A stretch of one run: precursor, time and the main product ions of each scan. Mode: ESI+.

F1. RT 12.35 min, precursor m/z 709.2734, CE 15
strong (>30%): 87.045 285.993 311.944 324.201 342.224 354.887 413.740 435.251 452.264 479.965 495.906 503.834 530.727 545.078 551.831 556.090 566.143 586.701 607.113 641.057 650.196 660.087 665.421 669.419 675.420 688.961 691.556 693.265 694.417 696.754 697.439 698.689 699.765 701.269 705.325 707.769

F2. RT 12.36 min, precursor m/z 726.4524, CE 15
strong (>30%): 145.122 459.789 472.034 474.282 529.309 540.320 562.346 607.359 631.576 636.396 640.387 646.397 665.902 687.267 697.235 702.455 704.034 705.215 707.100 707.448 709.959 713.123 716.694 717.075 717.444 718.428 718.444 723.576 723.954 726.446

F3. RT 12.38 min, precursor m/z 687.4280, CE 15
strong (>30%): 213.106 215.901 228.023 265.208 353.200 369.719 380.228 482.037 504.121 505.294 544.000 559.739 568.365 606.619 609.566 614.126 616.366 618.510 631.761 638.403 649.228 656.726 662.403 662.420 663.748 672.491 673.099 679.765 680.006 680.181 681.631 682.633 683.807 684.432 684.929 687.430

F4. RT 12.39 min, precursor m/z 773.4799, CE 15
strong (>30%): 300.172 347.202 471.943 524.002 571.792 636.873 662.971 691.620 703.414 726.981 757.306 758.875 762.811 765.391 766.179 766.363 773.491
medium (5-30%): 89.061 184.072 276.345 447.267 528.316 535.305 536.670 551.588 573.602 625.702 634.398 652.082 683.236 684.419 704.759 708.691 733.982 747.663 749.285

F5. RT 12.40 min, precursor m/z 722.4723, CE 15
strong (>30%): 179.115 329.849 387.321 421.915 425.262 431.261 442.406 478.862 489.966 518.657 533.815 540.818 569.115 577.949 582.060 589.018 609.384 628.391 628.804 664.556 666.414 667.266 671.853 678.931 682.216 686.640 690.401 690.460 691.265 695.881 699.590 699.752 705.931 709.627 711.451 713.939

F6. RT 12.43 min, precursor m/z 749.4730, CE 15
strong (>30%): 106.952 339.191 422.073 422.244 440.502 466.084 512.658 513.110 562.848 569.166 589.688 591.124 619.593 640.580 644.886 648.790 653.747 665.069 667.897 669.419 671.429 679.407 683.662 689.469 698.811 710.607 713.031 715.900 721.090 724.451 731.918 735.074 738.138 738.449 740.742 740.794

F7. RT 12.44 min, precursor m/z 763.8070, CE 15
strong (>30%): 199.095 242.925 299.759 338.204 361.723 403.237 420.246 438.526 463.299 500.317 583.357 597.378 651.463 654.870 674.152 676.898 680.615 686.535 689.443 694.432 724.182 738.671 745.066 753.474 755.930
medium (5-30%): 498.987 500.964 535.645 599.124 619.096 638.618 675.933 679.436 681.927 690.180 713.142

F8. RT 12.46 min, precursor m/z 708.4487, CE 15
strong (>30%): 321.033 372.867 521.053 523.122 523.984 526.156 538.652 583.761 600.356 630.625 658.573 664.663 674.213 686.919 694.861 701.766 704.727 708.439
medium (5-30%): 380.734 420.453 504.304 504.431 518.068 563.099 572.020 583.349 588.314 605.374 617.386 626.911 631.106 683.441 686.852 691.240 697.649 704.928

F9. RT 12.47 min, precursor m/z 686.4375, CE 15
strong (>30%): 227.196 262.176 339.775 355.682 413.235 446.762 460.936 508.653 510.961 511.822 564.868 590.784 593.351 614.220 643.073 662.085 664.069 666.905 670.222 673.791 678.935
medium (5-30%): 317.151 323.183 325.805 372.890 373.235 439.711 456.113 466.296 491.862 622.773 655.732 659.422 661.405 672.566 672.583

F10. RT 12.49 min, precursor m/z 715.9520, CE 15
strong (>30%): 89.059 114.124 152.847 241.142 391.993 409.253 533.189 549.097 559.335 559.676 567.020 608.361 609.929 612.161 625.729 626.621 641.418 667.811 679.408 684.161 687.687 692.939 693.097 694.754 697.424 699.825 699.850 702.299 702.986 703.785 704.114 707.416 708.183 712.935 714.441 715.962

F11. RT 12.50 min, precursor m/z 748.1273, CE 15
strong (>30%): 160.111 180.104 379.714 450.700 452.254 457.547 465.957 509.932 515.080 564.083 569.490 589.163 593.363 599.587 606.708 645.474 656.532 665.968 675.924 690.407 698.441 710.430 712.943 713.675 716.034 718.464 724.590 729.167 735.636 735.815 737.405 737.798 738.735 741.411 744.122 744.649

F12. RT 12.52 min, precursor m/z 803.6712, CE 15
strong (>30%): 184.070 720.685 723.718 729.601 765.149 766.162 769.617 780.513 781.901 782.720 783.028 790.507 791.695 794.057 796.754 798.167
medium (5-30%): 493.804 640.648 641.104 718.770 738.450 745.287 746.989 747.948 759.206 774.198 774.586 775.732 775.993 776.319 776.349 779.251 781.229 785.174 799.817 799.854

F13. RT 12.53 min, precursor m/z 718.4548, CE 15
strong (>30%): 497.274 498.277 607.612 670.144 672.063 712.664 718.446
medium (5-30%): 145.122 271.151 400.229 400.262 441.221 451.293 456.776 469.288 513.983 518.320 533.999 539.853 554.928 561.222 573.015 593.558 595.364 613.574 637.619 651.393 652.141 675.318 681.910 694.024 696.095 705.455 706.462 709.109 710.808

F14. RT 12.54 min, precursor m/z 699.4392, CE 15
strong (>30%): 131.091 177.114 262.300 287.185 381.733 400.268 408.237 431.660 475.281 506.828 514.319 516.083 533.829 538.677 598.132 607.691 608.013 631.168 646.405 649.062 655.389 655.410 665.402 668.664 679.630 681.911 685.045 685.419 685.582 690.495 693.746 695.428 696.693 697.829

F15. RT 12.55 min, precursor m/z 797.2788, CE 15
strong (>30%): 90.977 173.972 184.075 191.126 193.132 227.122 311.287 328.704 376.215 404.233 430.783 557.667 567.598 575.508 584.565 632.888 649.083 656.919 677.453 692.417 709.528 711.925 718.991 752.800 756.008 769.237 771.949 773.481 777.805 778.232 779.098 781.503 784.501 792.146 793.511 793.994

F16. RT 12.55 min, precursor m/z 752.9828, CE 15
strong (>30%): 89.060 111.043 401.255 438.268 475.311 490.477 525.996 529.829 592.520 597.707 609.178 612.216 635.017 646.185 651.064 653.404 658.917 664.405 672.209 701.093 705.435 713.123 716.958 724.437 737.290 737.964 740.140 740.655 741.459 742.117 745.836

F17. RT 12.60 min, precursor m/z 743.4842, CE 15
strong (>30%): 553.095 557.900 678.490 684.574 694.426 696.436 705.872 713.387 718.153 718.936 720.930 723.927 724.109 729.156 729.270 729.760 729.854 732.461 733.319 733.457 738.103 738.917 738.944 741.441
medium (5-30%): 472.948 549.225 559.090 675.909 723.051 725.832 727.319 729.446 729.477 734.426

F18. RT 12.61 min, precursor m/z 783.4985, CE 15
strong (>30%): 184.072 307.178 409.007 420.263 430.273 464.242 493.970 546.064 556.353 576.913 577.854 599.896 612.967 623.582 631.892 665.021 680.742 687.682 698.108 702.647 710.192 724.943 743.799 747.193 748.621 760.802 763.861 764.725 764.796 765.907 769.923 774.335 775.330 776.607 781.887

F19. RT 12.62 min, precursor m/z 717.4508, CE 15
strong (>30%): 133.087 177.112 213.110 323.972 394.394 394.743 427.762 432.273 441.275 446.925 478.350 492.801 557.336 578.353 592.365 645.385 662.066 666.408 667.969 671.399 671.747 673.627 674.281 675.177 684.527 685.775 692.904 693.429 699.002 706.446 706.938 707.236 709.937 712.446 715.870 717.445

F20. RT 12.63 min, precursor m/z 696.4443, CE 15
strong (>30%): 133.090 373.215 418.011 432.247 447.272 448.917 453.780 456.134 458.028 476.676 494.538 516.306 518.324 519.370 549.664 558.843 574.161 591.855 603.619 617.050 629.512 639.846 646.895 656.064 665.928 668.910 675.167 681.438 682.230 684.272 685.236 685.359 685.851 687.438 687.859 696.441

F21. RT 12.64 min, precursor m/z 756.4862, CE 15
strong (>30%): 89.059 184.073 483.965 504.952 697.419 701.459 714.245 742.235 743.686 746.899
medium (5-30%): 178.108 329.687 386.913 407.248 417.246 432.244 486.549 514.483 543.601 553.344 567.678 567.752 568.025 572.586 639.735 654.381 664.739 675.161 683.019 711.095 732.198 748.126 749.022 749.382 751.894 756.478

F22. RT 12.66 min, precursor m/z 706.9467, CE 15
strong (>30%): 130.053 199.094 233.013 296.341 379.232 383.236 417.245 464.082 475.296 484.798 499.912 503.956 507.702 535.938 538.318 541.460 542.823 557.340 570.846 573.340 583.695 605.536 614.052 615.500 621.558 623.523 630.394 634.880 650.729 678.563 681.029 686.914 693.203 693.947 703.411 704.803

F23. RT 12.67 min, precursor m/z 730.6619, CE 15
strong (>30%): 89.061 176.043 338.198 442.524 472.475 497.564 507.820 557.546 577.604 592.382 653.148 664.169 668.243 669.099 677.814 690.556 690.701 690.888 699.293 703.441 706.302 713.936 714.851 717.470 719.262
medium (5-30%): 397.240 510.303 512.712 531.901 593.853 630.376 667.328 705.658 719.403 726.228

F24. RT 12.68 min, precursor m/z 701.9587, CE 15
strong (>30%): 226.947 247.827 273.189 380.806 418.863 422.268 479.288 514.317 541.318 557.735 582.212 589.857 601.357 606.185 607.358 620.398 629.408 630.712 630.918 650.447 659.275 665.412 666.779 666.908 669.087 671.537 672.062 676.665 678.762 681.409 684.636 686.421 690.108 690.850 692.416 698.201

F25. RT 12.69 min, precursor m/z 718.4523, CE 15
strong (>30%): 572.513 620.393 635.788 701.361 706.288 709.442 718.453
medium (5-30%): 201.121 273.826 357.223 385.822 407.223 409.254 413.244 417.264 462.952 494.052 503.980 533.319 545.724 563.350 567.684 585.864 592.773 613.088 660.075 667.387 670.405 671.725 676.683 682.749 687.090 690.430 701.789 705.247 706.750

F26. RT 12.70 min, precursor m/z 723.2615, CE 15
strong (>30%): 68.040 103.076 231.144 395.737 436.929 447.279 460.959 501.042 522.327 526.065 562.876 603.856 615.724 621.635 625.374 628.404 641.374 645.400 653.801 670.077 678.007 687.192 690.937 692.671 697.935 698.247 698.769 700.106 701.181 709.421 710.479 711.113 711.148 713.620 715.953 721.448

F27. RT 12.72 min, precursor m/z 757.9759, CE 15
strong (>30%): 184.073 432.253 530.813 547.348 556.447 565.840 578.685 640.465 642.804 645.435 650.194 656.402 680.169 681.765 703.439 704.622 710.997 718.284 723.441 723.892 738.482 738.964 743.873 745.321 745.591 745.663 747.057 750.900 752.220 754.476 756.084 756.360
medium (5-30%): 334.658 590.888 705.676 741.460

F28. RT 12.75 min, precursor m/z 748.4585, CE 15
strong (>30%): 180.108 311.198 337.216 409.248 476.273 476.292 490.041 503.835 524.656 534.108 554.182 554.336 566.026 567.835 607.784 623.119 629.781 633.383 653.389 662.915 667.618 686.930 693.839 694.874 697.216 711.105 712.687 725.351 726.464 734.971 735.143 735.458 738.069 746.720 748.449 748.464

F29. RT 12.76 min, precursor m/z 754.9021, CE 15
strong (>30%): 101.058 279.709 385.306 411.213 435.237 441.927 445.268 452.292 518.653 542.340 572.703 575.351 580.871 630.880 641.627 648.058 653.401 654.400 656.210 657.910 669.108 675.409 690.785 692.610 693.450 710.454 719.754 723.192 735.410 735.807 735.933 736.980 738.810 745.794 751.854 753.118

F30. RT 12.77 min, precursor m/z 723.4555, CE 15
strong (>30%): 405.241 483.703 492.978 499.499 540.525 544.337 581.744 601.578 687.412 701.077 711.647 715.987 723.451
medium (5-30%): 133.087 159.140 213.108 367.982 419.232 438.256 453.785 464.240 471.277 489.951 528.650 577.035 601.754 645.894 652.367 656.905 664.911 670.958 671.664 674.824 711.458 715.301 721.242

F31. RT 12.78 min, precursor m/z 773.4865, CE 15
strong (>30%): 302.170 340.142 447.263 506.304 533.827 548.332 563.339 570.105 570.363 586.105 594.359 600.360 626.607 629.375 630.722 643.383 651.418 662.138 665.899 676.060 678.958 712.191 712.783 716.944 719.255 735.033 744.245 744.446 754.277 760.798 761.076 762.828 762.975 763.330 764.565 771.197

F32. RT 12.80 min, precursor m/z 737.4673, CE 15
strong (>30%): 511.806 566.156 578.380 614.619 615.384 622.556 649.406 656.258 667.383 687.320 690.182 696.632 701.934 704.988 711.380 711.451 716.363 719.136 723.780 726.765 727.594 729.938 730.463
medium (5-30%): 89.062 320.089 445.485 559.587 576.835 577.949 596.708 598.685 654.907 669.602 703.918 712.836 720.108

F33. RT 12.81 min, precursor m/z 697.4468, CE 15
strong (>30%): 326.658 343.706 439.093 444.267 456.774 481.279 493.309 502.902 523.337 527.302 540.338 548.798 551.930 552.154 554.714 558.346 558.839 567.577 568.365 579.852 582.594 582.766 586.958 596.376 610.341 621.149 630.333 630.843 638.813 657.402 664.762 666.408 682.419 691.751 694.446 697.441

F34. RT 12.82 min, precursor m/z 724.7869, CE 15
strong (>30%): 238.821 327.213 331.700 378.254 408.257 422.245 503.709 508.046 519.798 528.720 553.989 562.949 564.352 568.014 571.692 572.700 578.514 613.370 619.532 628.741 629.139 645.413 645.458 659.989 663.423 669.134 669.175 703.077 704.745 709.107 712.046 713.942 714.292 718.101 720.797 721.530

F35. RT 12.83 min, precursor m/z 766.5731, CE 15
strong (>30%): 254.239 274.876 393.261 447.258 494.788 496.295 508.056 528.677 575.165 586.564 621.671 622.718 636.709 637.724 642.214 651.708 656.762 680.433 688.419 689.247 689.722 695.173 698.223 715.259 716.033 721.178 735.263 735.895 744.130 748.783 751.349 751.475 752.644 753.723 757.298 758.460

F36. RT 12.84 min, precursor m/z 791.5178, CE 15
strong (>30%): 393.223 412.856 457.529 458.939 464.871 484.969 498.315 521.443 554.352 578.667 610.390 618.706 621.370 623.372 636.189 682.256 690.076 739.448 740.950 743.283 757.109 760.471 769.225 769.464 769.909 770.175 771.814 776.129 779.081 781.940 784.204 787.471 787.675 789.743 791.507 791.520

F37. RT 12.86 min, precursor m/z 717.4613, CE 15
strong (>30%): 89.059 181.209 254.738 345.182 401.253 425.000 504.823 513.808 519.490 561.351 569.757 582.687 596.693 601.048 621.706 622.059 623.951 624.908 628.941 630.950 642.180 646.538 653.656 658.650 668.927 669.211 685.431 695.533 697.326 700.934 700.959 702.994 706.312 707.917 709.289 713.428

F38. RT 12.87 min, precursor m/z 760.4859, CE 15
strong (>30%): 162.954 184.071 184.077 387.231 464.790 470.963 488.315 518.669 524.322 529.969 531.112 550.843 578.549 592.478 612.576 613.352 632.629 647.650 655.809 662.385 672.602 697.683 700.032 702.122 711.084 730.595 739.432 745.328 745.553 749.894 755.112 756.735
medium (5-30%): 403.239 484.303 664.077 696.358

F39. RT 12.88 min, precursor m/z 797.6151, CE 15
strong (>30%): 186.124 213.109 215.146 484.887 498.505 528.997 542.673 545.827 591.371 623.630 633.046 648.137 667.917 684.745 716.701 717.193 720.509 724.679 725.030 737.443 739.922 743.736 744.872 746.469 747.451 761.093 761.873 765.397 766.984 767.502 773.375 786.479 787.686 790.197 796.008 796.109

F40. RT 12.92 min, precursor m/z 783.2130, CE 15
strong (>30%): 184.074 449.262 529.027 558.856 599.370 619.706 647.803 672.899 702.711 725.757
medium (5-30%): 86.098 208.135 270.975 436.271 468.786 469.959 478.968 505.282 511.317 524.735 536.344 558.347 579.764 601.369 655.396 656.409 673.603 686.218 707.669 726.433 754.459 764.880 775.992 776.228 777.838 781.681

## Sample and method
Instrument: Waters SYNAPT G2-S
